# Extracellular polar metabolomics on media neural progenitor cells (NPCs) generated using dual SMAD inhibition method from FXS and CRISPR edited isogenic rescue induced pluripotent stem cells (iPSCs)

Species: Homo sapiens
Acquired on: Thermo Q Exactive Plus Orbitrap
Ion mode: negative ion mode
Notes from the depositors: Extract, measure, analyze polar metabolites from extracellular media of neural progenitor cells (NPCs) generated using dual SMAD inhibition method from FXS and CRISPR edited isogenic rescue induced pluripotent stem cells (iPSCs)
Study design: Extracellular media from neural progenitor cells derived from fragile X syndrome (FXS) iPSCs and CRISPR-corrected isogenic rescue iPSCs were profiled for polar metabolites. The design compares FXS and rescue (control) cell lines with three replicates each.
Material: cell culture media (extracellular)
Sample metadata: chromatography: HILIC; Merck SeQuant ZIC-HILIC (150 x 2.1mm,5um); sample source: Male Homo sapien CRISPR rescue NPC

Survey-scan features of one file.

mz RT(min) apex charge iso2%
132.019 14.67 1.3e5 - -
212.094 14.67 1.3e5 - -
135.066 14.67 1.2e5 - -
185.046 14.67 1.0e5 - -
191.093 14.67 1.0e5 - -
151.061 14.67 1.0e5 - -
162.030 14.67 9.6e4 - -
165.040 14.67 9.5e4 - -
158.071 14.67 9.5e4 - -
190.061 14.67 8.3e4 - -
155.045 14.67 8.0e4 - -
188.093 14.67 7.7e4 - -
180.077 14.67 7.6e4 - -
220.084 14.67 7.4e4 - -
176.082 14.67 6.8e4 - -
212.937 14.67 6.7e4 - -
97.003 14.67 6.5e4 - -
131.044 14.67 6.2e4 - -
152.001 14.72 2.2e5 - -
107.049 14.72 5.9e4 - -
74.992 14.77 3.8e5 - -
149.035 14.77 7.9e4 - -
123.030 14.77 6.2e4 - -
96.959 14.84 5.8e4 - -
76.003 14.89 1.0e5 - -
118.021 14.89 6.8e4 - -
155.035 14.89 6.8e4 - -
133.050 14.92 5.0e5 - -
79.029 14.92 7.5e4 - -
196.909 14.92 7.3e4 - -
167.057 14.92 7.0e4 - -
180.077 14.92 6.0e4 - -
137.071 14.92 5.8e4 - -
115.050 14.94 6.1e4 - -
622.825 14.94 6.8e4 - -
152.001 15.01 6.4e4 - -
135.011 15.04 7.7e4 - -
314.848 15.04 7.5e4 - -
172.051 15.11 9.2e4 - -
142.040 15.11 8.2e4 - -
